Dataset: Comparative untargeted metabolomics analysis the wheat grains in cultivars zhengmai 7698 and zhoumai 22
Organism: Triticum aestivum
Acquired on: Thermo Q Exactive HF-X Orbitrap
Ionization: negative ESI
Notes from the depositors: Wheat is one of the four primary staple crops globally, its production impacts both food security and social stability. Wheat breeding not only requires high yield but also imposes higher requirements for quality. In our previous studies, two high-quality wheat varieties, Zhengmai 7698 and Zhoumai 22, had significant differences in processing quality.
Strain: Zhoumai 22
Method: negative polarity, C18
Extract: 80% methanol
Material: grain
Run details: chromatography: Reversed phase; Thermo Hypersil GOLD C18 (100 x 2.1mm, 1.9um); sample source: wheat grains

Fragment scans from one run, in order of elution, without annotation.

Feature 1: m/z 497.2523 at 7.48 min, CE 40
Product m/z	I(rel)
497.260	100
439.209	30
361.200	38
301.004	32
293.216	13
161.024	55
133.029	11
115.004	12
112.985	46
89.024	11

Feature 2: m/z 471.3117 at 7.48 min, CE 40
Product m/z	I(rel)
471.313	100
450.999	12
430.992	17
403.213	24
335.225	15
300.981	17
214.043	25
214.007	59
213.968	18
109.066	52

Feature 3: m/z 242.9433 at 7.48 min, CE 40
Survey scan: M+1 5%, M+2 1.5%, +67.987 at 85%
Product m/z	I(rel)
174.955	100
160.976	3
146.960	76
118.965	15

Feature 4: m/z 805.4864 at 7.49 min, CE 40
Product m/z	I(rel)
356.186	9
300.989	31
282.255	20
281.253	23
279.238	11
224.072	9
214.005	34
213.980	100
206.009	9
78.958	19

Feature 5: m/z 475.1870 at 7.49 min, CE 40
Product m/z	I(rel)
475.193	18
417.228	26
313.238	10
301.220	3
301.015	5
300.971	7
161.023	100
135.046	5
133.028	17
98.000	2

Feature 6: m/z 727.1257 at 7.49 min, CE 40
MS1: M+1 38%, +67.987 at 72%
Product m/z	I(rel)
658.511	9
522.401	11
409.116	9
370.079	9
215.188	100
80.073	8
73.990	8
63.985	9

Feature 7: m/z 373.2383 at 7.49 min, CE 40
Product m/z	I(rel)
373.238	100
358.994	10
357.014	77
304.913	14
301.217	16
225.007	39
213.806	29
208.976	24
174.955	19
146.960	14

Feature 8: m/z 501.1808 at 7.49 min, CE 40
Product m/z	I(rel)
501.181	100
473.193	5
455.185	4
429.201	4
415.957	3
300.976	6
213.851	7
213.812	19
213.772	11
172.978	4

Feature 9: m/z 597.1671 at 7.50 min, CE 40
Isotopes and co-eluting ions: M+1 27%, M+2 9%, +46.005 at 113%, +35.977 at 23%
Product m/z	I(rel)
597.167	100
529.180	56
479.202	32
461.192	19
407.131	3
301.218	11
301.005	13
300.964	6
136.985	74
71.013	6

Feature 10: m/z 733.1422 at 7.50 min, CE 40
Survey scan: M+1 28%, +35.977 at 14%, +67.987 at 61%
Product m/z	I(rel)
710.827	44
597.176	29
573.815	26
538.749	25
301.013	99
300.969	100

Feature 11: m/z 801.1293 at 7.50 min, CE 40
Product m/z	I(rel)
711.044	41
698.786	15
333.714	15
306.741	15
300.985	100
145.019	15
122.943	15
87.914	17
64.020	13

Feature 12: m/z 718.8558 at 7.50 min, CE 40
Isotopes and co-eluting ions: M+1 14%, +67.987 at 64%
Product m/z	I(rel)
711.629	48
301.006	100
203.860	23
99.021	21
81.966	21
55.917	18

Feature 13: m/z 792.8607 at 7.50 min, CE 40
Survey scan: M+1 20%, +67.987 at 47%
Product m/z	I(rel)
710.342	38
526.200	20
378.791	21
301.007	100
300.965	33
151.859	20

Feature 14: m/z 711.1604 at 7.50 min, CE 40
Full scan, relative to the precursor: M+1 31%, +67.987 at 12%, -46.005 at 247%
Product m/z	I(rel)
389.427	17
375.796	19
301.000	54
224.106	15
215.222	79
215.195	100
169.135	17
157.919	16
79.074	18

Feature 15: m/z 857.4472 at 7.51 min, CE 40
Product m/z	I(rel)
710.080	27
300.980	100
111.350	17
107.402	16
78.959	14
73.812	15
62.509	42

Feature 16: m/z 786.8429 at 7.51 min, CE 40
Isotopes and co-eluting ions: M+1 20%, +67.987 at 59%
Product m/z	I(rel)
573.032	35
515.356	37
301.005	100
300.965	65
70.024	38

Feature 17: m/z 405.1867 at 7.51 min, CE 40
Product m/z	I(rel)
384.996	24
364.989	27
344.998	15
337.204	54
300.998	100
269.215	53
240.992	27
132.980	20
112.986	49
89.024	25

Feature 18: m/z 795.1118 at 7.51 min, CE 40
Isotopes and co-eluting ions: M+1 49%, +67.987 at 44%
Product m/z	I(rel)
584.472	34
440.208	32
332.258	33
301.000	100
284.687	33
168.850	30
76.974	27
72.105	27

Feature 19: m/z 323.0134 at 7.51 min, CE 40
Product m/z	I(rel)
302.993	100
302.953	51
301.000	42
283.006	47
262.996	74
219.008	37
216.992	45
199.001	43
186.941	50
178.993	48

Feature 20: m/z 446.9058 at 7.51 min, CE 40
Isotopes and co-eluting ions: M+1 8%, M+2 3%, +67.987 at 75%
Product m/z	I(rel)
310.930	7
301.011	5
300.968	3
242.943	45
174.955	100
174.931	3
160.977	2
146.960	44
118.966	5

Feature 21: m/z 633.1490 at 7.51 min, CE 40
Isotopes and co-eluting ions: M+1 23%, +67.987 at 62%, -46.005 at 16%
Product m/z	I(rel)
383.169	6
301.002	21
214.012	100
121.007	6
112.986	15

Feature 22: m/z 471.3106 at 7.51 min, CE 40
Product m/z	I(rel)
471.313	89
451.009	18
431.016	14
427.326	15
390.991	12
300.986	100
186.962	12
109.066	29
101.970	11
73.887	12

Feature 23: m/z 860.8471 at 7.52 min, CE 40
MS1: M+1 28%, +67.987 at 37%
Product m/z	I(rel)
562.825	80
556.359	76
512.069	93
509.673	75
352.992	72
301.007	100
300.976	98
203.963	87

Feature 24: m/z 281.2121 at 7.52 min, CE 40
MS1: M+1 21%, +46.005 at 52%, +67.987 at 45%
Product m/z	I(rel)
281.216	100
263.205	16
260.999	19
240.988	37
232.985	10
213.821	56
213.796	25
194.988	8
166.993	12
116.996	10

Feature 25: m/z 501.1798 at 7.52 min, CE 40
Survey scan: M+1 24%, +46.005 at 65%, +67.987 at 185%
Product m/z	I(rel)
501.182	100
450.118	6
318.684	5
314.361	5
300.997	15
216.261	46
213.779	5
198.957	8
189.042	6
144.862	5

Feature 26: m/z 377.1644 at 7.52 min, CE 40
Product m/z	I(rel)
377.161	100
340.084	64
313.183	21
309.213	22
240.934	19
213.853	36
213.827	75
112.985	16
104.953	49
96.960	18

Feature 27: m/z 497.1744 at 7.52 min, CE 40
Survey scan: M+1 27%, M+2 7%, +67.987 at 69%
Product m/z	I(rel)
497.176	51
439.213	26
361.200	76
301.011	14
300.968	10
293.212	35
180.975	13
161.026	15
157.013	12
112.985	100

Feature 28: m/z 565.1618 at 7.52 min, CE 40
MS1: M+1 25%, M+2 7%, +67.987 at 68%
Product m/z	I(rel)
497.177	13
361.200	32
300.986	12
293.216	10
248.963	6
214.968	55
180.975	13
157.012	9
112.984	100
89.024	9

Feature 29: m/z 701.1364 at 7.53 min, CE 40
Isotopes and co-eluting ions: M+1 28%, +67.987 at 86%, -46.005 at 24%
Product m/z	I(rel)
423.752	16
301.008	100
300.965	55
241.727	16
142.016	15
112.985	17
96.096	15
50.903	14

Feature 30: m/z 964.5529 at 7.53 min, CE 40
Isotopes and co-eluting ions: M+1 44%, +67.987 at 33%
Product m/z	I(rel)
858.251	6
380.626	6
300.989	32
248.692	6
213.655	100
151.655	6
136.512	5
105.769	5
95.669	6
74.242	6

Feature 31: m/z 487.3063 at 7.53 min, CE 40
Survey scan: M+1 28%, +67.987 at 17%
Product m/z	I(rel)
487.305	100
467.001	7
443.317	39
419.235	51
406.999	7
371.301	8
301.003	47
300.961	9
109.066	24
102.956	12

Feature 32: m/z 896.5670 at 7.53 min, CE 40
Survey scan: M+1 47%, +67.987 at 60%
Product m/z	I(rel)
710.126	25
486.060	11
449.182	11
326.006	12
300.996	100
137.941	10
112.985	17
110.057	10

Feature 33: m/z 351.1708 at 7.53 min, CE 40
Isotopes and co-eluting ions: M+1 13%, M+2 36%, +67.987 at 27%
Product m/z	I(rel)
351.171	100
333.248	7
330.995	13
310.996	14
302.988	9
300.992	35
293.216	20
290.989	14
283.193	13
178.993	8

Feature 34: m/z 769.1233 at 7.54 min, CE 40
Product m/z	I(rel)
710.255	5
301.014	5
300.972	13
282.253	4
281.248	63
280.240	9
279.233	100
255.234	5
152.997	9
78.958	16

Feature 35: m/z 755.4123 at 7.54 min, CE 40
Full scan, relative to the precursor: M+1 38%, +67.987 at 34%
Product m/z	I(rel)
526.927	48
301.006	100
300.970	99
272.180	49

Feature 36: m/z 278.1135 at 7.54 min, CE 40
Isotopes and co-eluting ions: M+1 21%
Product m/z	I(rel)
278.115	100
246.127	42
245.894	21
223.135	36
95.050	65

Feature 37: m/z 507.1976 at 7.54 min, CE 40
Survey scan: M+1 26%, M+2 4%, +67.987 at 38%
Product m/z	I(rel)
507.198	100
439.210	85
421.207	3
301.218	10
300.988	5
299.207	2
136.985	6
115.003	23
99.009	2
71.013	8

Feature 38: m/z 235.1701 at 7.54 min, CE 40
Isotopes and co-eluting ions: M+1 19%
Product m/z	I(rel)
235.170	100
216.874	9
214.993	7
194.990	5
191.182	3
166.994	3
166.926	4
138.929	2
116.995	2
59.013	2

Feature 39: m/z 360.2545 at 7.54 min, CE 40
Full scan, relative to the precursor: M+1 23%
Product m/z	I(rel)
360.255	100
314.187	8
301.005	27
300.962	8
292.202	9
290.212	28
247.207	54
245.193	9
229.198	6
89.024	8

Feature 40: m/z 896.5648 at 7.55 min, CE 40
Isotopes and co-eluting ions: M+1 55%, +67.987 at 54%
Product m/z	I(rel)
799.086	14
709.909	25
359.351	12
300.995	100
208.008	11
143.067	13
139.964	11
112.985	17
109.947	12
96.868	13

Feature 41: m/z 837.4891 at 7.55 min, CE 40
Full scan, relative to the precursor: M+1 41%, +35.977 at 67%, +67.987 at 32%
Product m/z	I(rel)
709.992	47
527.998	18
396.762	19
301.005	100
297.096	18
279.236	22
183.023	17
149.187	16

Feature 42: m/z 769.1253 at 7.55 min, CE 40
Product m/z	I(rel)
710.052	6
363.855	3
300.983	22
281.249	56
280.240	7
279.233	100
256.239	4
255.236	5
152.996	7
78.958	15

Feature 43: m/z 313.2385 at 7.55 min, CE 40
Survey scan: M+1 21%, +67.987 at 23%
Product m/z	I(rel)
313.243	100
300.974	3
295.231	5
292.988	3
272.999	4
252.992	5
201.116	4
174.958	5
171.104	6
91.021	8

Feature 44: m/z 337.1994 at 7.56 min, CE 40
Product m/z	I(rel)
316.992	18
300.998	27
296.999	12
291.198	7
276.994	16
269.212	100
266.989	7
251.204	7
132.979	12
96.960	7

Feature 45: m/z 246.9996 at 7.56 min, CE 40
Product m/z	I(rel)
247.001	100
226.993	46
206.987	40
199.002	20
178.992	50
178.948	43
150.953	31
130.993	8
122.960	11
110.974	52

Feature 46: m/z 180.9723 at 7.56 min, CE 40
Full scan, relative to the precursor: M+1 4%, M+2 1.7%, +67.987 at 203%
Product m/z	I(rel)
112.984	100
101.023	4
89.023	3
71.013	2
59.013	2

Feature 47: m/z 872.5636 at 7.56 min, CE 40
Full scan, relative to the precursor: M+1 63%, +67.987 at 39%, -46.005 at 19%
Product m/z	I(rel)
403.910	6
301.002	21
253.923	6
228.950	5
213.842	100
213.820	10
185.074	5
136.990	6
112.986	7

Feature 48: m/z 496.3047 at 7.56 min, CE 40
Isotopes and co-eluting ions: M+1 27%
Product m/z	I(rel)
496.305	80
271.228	100
271.180	3
225.222	6
224.069	9
216.030	12
155.144	3
152.997	4
99.081	3
78.958	14

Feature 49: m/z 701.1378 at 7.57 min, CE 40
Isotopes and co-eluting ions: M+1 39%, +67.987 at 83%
Product m/z	I(rel)
393.059	14
332.191	15
300.997	100
221.882	15

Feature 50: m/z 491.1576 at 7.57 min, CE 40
Product m/z	I(rel)
377.163	48
340.087	19
319.299	14
300.995	100
287.226	11
218.984	15
174.958	19
156.847	12

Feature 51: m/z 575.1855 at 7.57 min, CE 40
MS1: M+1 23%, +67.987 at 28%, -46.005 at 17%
Product m/z	I(rel)
575.192	13
529.186	13
507.198	100
461.201	6
439.211	59
301.007	5
300.974	7
215.962	25
215.936	14
115.004	16

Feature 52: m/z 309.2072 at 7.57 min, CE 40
Product m/z	I(rel)
309.211	83
291.196	24
288.994	19
241.183	19
240.992	16
218.138	18
218.111	16
110.975	15
104.953	100
96.959	31

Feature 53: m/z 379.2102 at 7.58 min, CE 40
Product m/z	I(rel)
311.223	3
300.982	3
242.943	26
174.955	100
174.930	3
146.960	46
118.965	5

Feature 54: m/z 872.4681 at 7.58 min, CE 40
Product m/z	I(rel)
603.906	18
476.826	15
300.989	33
253.060	18
216.884	100
216.858	38
144.861	15
112.985	29
85.913	13
69.986	14

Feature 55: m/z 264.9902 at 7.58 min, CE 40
Product m/z	I(rel)
264.994	35
244.988	15
224.998	4
216.989	15
216.866	8
204.993	3
197.003	3
178.995	9
112.984	11
96.959	100

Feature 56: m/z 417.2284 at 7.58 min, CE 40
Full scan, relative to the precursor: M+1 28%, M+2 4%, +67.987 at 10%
Product m/z	I(rel)
417.228	100
399.218	2
373.239	5
355.228	2
301.218	3
300.991	1
299.202	3
99.008	6
98.000	7
71.013	1

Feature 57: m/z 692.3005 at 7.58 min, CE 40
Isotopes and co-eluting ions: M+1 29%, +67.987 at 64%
Product m/z	I(rel)
300.981	27
213.990	100
149.865	6
56.890	5

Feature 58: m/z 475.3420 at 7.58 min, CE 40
Product m/z	I(rel)
455.006	24
439.216	23
417.233	29
413.348	33
357.322	23
301.012	39
300.973	40
161.024	100
101.854	18
97.065	26

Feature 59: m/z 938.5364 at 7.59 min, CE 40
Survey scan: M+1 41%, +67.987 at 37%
Product m/z	I(rel)
709.476	28
300.988	100
168.074	12
145.355	11
91.749	12
70.298	10
65.807	10

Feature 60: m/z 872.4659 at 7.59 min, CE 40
Product m/z	I(rel)
329.371	13
300.983	24
235.978	10
216.175	100
149.985	11
112.986	15
89.088	10

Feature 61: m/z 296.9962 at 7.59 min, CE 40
Product m/z	I(rel)
296.996	100
278.225	37
276.994	62
256.987	57
228.992	35
216.177	46
197.029	20
183.013	22
160.976	61
132.981	35

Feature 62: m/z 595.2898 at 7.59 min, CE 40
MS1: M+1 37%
Product m/z	I(rel)
595.289	82
413.430	17
300.983	28
279.237	47
241.014	23
216.007	44
215.981	100
199.851	18
152.997	53
78.958	52

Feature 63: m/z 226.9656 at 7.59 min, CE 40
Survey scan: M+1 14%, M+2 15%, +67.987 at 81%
Product m/z	I(rel)
206.990	9
178.993	11
163.000	7
158.978	100
142.991	11
140.996	7
130.983	76
114.988	18
102.987	13
86.993	7

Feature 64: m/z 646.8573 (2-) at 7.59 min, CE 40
Product m/z	I(rel)
1093.082	12
972.765	11
756.332	13
300.994	26
216.303	100
183.528	10
161.678	10
161.316	11
113.957	10
112.039	11

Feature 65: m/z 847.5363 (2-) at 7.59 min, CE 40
Product m/z	I(rel)
1269.063	6
847.530	100
627.711	6
300.979	20
279.233	27
271.100	6
269.249	26
241.011	15
213.700	94
152.995	7

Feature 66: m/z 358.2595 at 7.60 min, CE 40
Product m/z	I(rel)
324.242	27
300.976	100
289.947	22
212.990	20
134.904	24
76.985	27
56.928	24

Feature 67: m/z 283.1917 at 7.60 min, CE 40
Product m/z	I(rel)
283.193	100
262.996	18
254.989	12
242.990	13
239.201	42
216.992	16
214.996	17
213.996	61
213.970	32
121.066	12

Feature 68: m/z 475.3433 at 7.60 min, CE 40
Product m/z	I(rel)
475.347	100
435.005	10
413.349	11
395.337	8
357.321	17
326.989	8
300.981	51
208.988	7
161.025	26
121.893	7

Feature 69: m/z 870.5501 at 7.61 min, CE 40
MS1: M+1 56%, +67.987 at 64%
Product m/z	I(rel)
300.983	36
240.053	19
223.044	19
215.893	74
215.866	100
191.961	19
118.093	22
66.977	17

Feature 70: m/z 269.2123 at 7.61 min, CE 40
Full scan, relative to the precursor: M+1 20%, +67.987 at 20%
Product m/z	I(rel)
269.212	100
251.205	1
248.997	2
228.989	2
225.225	1
132.979	1

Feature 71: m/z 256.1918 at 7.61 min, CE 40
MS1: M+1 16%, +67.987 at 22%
Product m/z	I(rel)
256.192	88
212.202	8
74.024	100

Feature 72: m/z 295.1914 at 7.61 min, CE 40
Product m/z	I(rel)
295.194	100
277.221	26
277.184	8
251.202	30
226.969	12
216.812	13
169.125	5
158.978	56
130.983	33
114.987	10

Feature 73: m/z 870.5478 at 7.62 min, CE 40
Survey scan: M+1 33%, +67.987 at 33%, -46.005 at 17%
Product m/z	I(rel)
528.625	31
470.219	28
441.224	27
395.415	26
300.993	100
273.157	26
78.959	35

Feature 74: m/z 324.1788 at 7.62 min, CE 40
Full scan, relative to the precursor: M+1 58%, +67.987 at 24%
Product m/z	I(rel)
324.181	12
301.004	7
267.022	5
256.192	100
256.163	12
74.024	82

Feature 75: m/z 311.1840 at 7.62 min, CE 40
Product m/z	I(rel)
301.001	2
243.197	11
242.944	8
174.955	100
160.977	2
146.960	51
118.965	7

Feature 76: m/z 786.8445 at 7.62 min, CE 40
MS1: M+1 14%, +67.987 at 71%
Product m/z	I(rel)
300.992	28
230.752	8
214.884	100
129.863	7
56.046	6

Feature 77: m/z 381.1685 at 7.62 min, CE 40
Product m/z	I(rel)
381.174	44
340.991	12
313.243	53
313.185	100
301.014	12
300.971	14
295.196	11
176.961	7
174.958	14
146.961	9

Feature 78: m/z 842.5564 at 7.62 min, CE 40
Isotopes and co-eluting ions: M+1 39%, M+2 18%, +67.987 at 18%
Product m/z	I(rel)
525.634	34
300.981	100
246.232	30
205.834	35
148.022	36
137.839	35
77.109	37
59.978	29

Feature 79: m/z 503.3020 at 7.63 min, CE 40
Product m/z	I(rel)
483.001	30
442.999	23
386.158	20
347.850	19
341.264	19
306.320	17
305.975	20
301.015	66
300.971	100
136.834	19

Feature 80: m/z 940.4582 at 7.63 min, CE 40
Product m/z	I(rel)
710.433	26
709.598	23
567.762	24
410.356	24
368.369	25
301.050	26
300.987	100

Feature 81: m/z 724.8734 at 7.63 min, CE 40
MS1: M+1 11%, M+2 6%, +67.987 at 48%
Product m/z	I(rel)
300.988	56
214.872	100
214.845	96
168.046	14
112.985	28

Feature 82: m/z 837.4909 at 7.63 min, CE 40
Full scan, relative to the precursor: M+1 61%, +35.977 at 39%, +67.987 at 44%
Product m/z	I(rel)
711.362	18
709.591	39
300.980	100
279.236	20
105.120	14

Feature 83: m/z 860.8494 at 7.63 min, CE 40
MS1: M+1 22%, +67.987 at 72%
Product m/z	I(rel)
846.994	18
837.831	21
820.923	17
301.010	22
300.976	34
238.854	17
215.819	100
215.792	77
119.151	17
93.913	14

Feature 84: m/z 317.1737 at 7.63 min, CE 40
Product m/z	I(rel)
317.178	4
300.982	2
248.961	3
180.972	11
112.984	100

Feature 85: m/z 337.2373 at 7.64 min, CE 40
Product m/z	I(rel)
337.242	34
335.224	5
319.230	4
316.990	7
305.210	9
291.194	32
269.212	100
193.087	6
132.979	4
96.960	4

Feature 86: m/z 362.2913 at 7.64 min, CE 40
Product m/z	I(rel)
330.994	8
316.200	23
301.005	23
294.214	100
276.208	19
226.969	21
158.978	57
130.984	32
114.989	15

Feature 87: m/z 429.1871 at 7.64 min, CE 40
Product m/z	I(rel)
408.997	12
361.204	26
300.997	33
293.216	18
291.185	8
278.790	7
213.789	100
157.013	29
112.985	44
89.023	42

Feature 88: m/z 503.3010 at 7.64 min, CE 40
Product m/z	I(rel)
503.296	76
435.339	17
388.326	13
300.995	100
131.083	17
78.958	12
61.948	14

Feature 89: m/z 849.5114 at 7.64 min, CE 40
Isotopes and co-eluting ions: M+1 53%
Product m/z	I(rel)
642.954	48
393.746	56
300.992	68
279.234	60
219.266	100
78.958	57

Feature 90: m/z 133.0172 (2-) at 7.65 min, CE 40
Product m/z	I(rel)
221.714	47
193.234	49
169.189	53
118.966	68
104.986	49
100.271	48
75.230	46
69.620	49
64.537	43
62.536	100

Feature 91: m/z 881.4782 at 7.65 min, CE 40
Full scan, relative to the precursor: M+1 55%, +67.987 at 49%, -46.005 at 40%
Product m/z	I(rel)
821.633	31
723.025	33
710.091	35
307.863	27
301.003	100
300.962	28
218.134	29
124.098	31
101.084	33
74.045	28

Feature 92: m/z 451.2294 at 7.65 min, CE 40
Product m/z	I(rel)
383.242	70
337.238	21
315.253	59
214.877	100
178.964	34
178.949	20
152.996	39
112.985	46
110.974	64
78.959	25

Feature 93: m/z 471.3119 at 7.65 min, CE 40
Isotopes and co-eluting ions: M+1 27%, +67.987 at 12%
Product m/z	I(rel)
471.312	100
427.329	47
391.007	15
301.003	38
144.173	13
140.033	13
109.066	27

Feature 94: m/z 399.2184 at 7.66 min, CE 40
Product m/z	I(rel)
399.216	100
369.203	3
353.164	22
321.143	3
318.986	3
301.217	29
300.982	6
215.143	27
215.121	3
78.958	4

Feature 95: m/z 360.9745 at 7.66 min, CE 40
Product m/z	I(rel)
340.987	6
315.195	32
300.992	12
293.212	100
293.180	14
278.118	12
275.202	26
215.144	13
157.011	23
89.023	29

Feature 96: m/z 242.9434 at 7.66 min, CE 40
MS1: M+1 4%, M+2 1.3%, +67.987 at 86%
Product m/z	I(rel)
197.191	5
174.955	100
169.159	2
160.976	3
146.960	74
118.965	15

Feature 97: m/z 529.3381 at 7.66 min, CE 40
Product m/z	I(rel)
529.338	100
486.459	15
301.012	26
300.970	33
269.029	13
71.013	17
59.013	26

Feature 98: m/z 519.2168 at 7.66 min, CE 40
Product m/z	I(rel)
383.246	34
366.990	11
337.239	14
315.259	25
300.994	28
214.982	100
178.965	14
178.950	24
112.986	33
110.976	33

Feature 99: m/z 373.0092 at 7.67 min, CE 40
Product m/z	I(rel)
357.021	30
305.178	40
304.912	83
300.983	43
225.009	24
214.201	92
214.175	60
174.955	100
146.960	68
91.022	26

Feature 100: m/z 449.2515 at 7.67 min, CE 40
Product m/z	I(rel)
317.178	51
300.988	51
214.194	88
214.155	59
176.961	20
174.958	37
152.995	100
146.961	27
78.958	39
69.051	17

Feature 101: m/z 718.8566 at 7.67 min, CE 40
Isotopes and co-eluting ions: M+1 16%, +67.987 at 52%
Product m/z	I(rel)
301.005	24
297.674	9
296.685	10
294.740	9
215.188	100
215.163	19
174.958	11
167.189	10
164.864	9
60.916	8

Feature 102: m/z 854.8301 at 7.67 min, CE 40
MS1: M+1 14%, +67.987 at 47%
Product m/z	I(rel)
569.615	12
534.877	13
474.967	17
437.298	12
336.993	13
304.268	13
300.982	28
217.117	100
112.017	13

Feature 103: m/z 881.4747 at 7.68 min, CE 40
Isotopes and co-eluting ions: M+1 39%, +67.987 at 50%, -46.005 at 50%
Product m/z	I(rel)
844.584	52
496.974	46
301.015	82
300.967	100
108.010	50
100.124	45
99.928	46

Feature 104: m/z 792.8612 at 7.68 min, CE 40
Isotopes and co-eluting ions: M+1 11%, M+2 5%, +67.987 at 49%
Product m/z	I(rel)
786.802	12
605.846	12
491.511	11
397.042	10
300.986	32
216.219	100
164.069	10

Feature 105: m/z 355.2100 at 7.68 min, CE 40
Product m/z	I(rel)
355.208	27
334.997	31
314.994	50
300.977	66
287.223	100
240.991	17
218.986	39
190.991	24
172.977	26
59.013	68

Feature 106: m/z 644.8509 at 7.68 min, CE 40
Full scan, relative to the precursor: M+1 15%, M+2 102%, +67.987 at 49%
Product m/z	I(rel)
306.090	7
300.974	16
214.187	100
182.124	6
97.019	6
76.914	7
68.988	5

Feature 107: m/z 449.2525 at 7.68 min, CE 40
Product m/z	I(rel)
317.178	47
300.993	55
244.948	19
214.056	100
214.030	79
176.961	22
174.958	32
152.995	91
146.962	16
78.959	37

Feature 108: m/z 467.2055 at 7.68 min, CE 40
Product m/z	I(rel)
467.205	78
399.219	100
398.974	13
353.168	15
301.218	53
300.997	26
216.178	81
174.050	9
155.179	11

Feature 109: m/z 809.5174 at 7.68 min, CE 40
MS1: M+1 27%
Product m/z	I(rel)
792.106	57
301.003	100
300.969	65
283.053	48
275.072	49
255.236	71
196.059	46
87.057	41

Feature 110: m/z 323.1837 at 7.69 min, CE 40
Product m/z	I(rel)
323.188	95
302.993	72
300.987	36
283.004	37
262.994	38
255.196	100
254.929	35
216.990	34
186.941	39
178.993	34

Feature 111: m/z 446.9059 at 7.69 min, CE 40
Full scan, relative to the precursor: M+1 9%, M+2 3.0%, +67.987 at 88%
Product m/z	I(rel)
310.930	7
301.000	6
242.944	42
174.955	100
174.930	3
146.960	47
118.965	4

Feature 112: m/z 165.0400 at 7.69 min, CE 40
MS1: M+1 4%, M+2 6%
Product m/z	I(rel)
165.040	30
149.009	100
136.931	9
93.000	2
91.021	4
74.990	7

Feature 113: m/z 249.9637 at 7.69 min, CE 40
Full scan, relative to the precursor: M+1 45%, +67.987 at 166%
Product m/z	I(rel)
229.995	5
220.120	5
181.980	6
113.988	100
112.985	100

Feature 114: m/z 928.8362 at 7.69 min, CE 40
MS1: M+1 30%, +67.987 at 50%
Product m/z	I(rel)
865.614	25
710.331	27
710.218	33
423.428	21
344.036	23
330.788	23
301.015	63
300.972	100
292.025	23
254.924	23

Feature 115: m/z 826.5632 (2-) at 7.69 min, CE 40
Product m/z	I(rel)
766.540	33
489.686	11
416.699	11
343.257	10
300.982	30
279.234	37
215.428	100
215.404	16
175.090	12
137.856	10

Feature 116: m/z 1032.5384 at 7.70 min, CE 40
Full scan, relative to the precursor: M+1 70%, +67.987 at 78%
Product m/z	I(rel)
817.779	22
510.988	21
431.829	22
410.065	20
301.040	24
300.982	100

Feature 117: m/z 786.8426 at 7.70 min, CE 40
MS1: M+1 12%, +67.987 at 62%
Product m/z	I(rel)
549.905	7
546.519	7
524.621	7
348.917	7
301.005	20
214.785	100
133.983	9
70.002	6

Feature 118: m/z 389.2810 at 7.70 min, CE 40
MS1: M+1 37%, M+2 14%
Product m/z	I(rel)
389.280	100
308.998	3
300.982	10
290.993	3
290.217	13
247.206	23
214.995	4
125.062	3
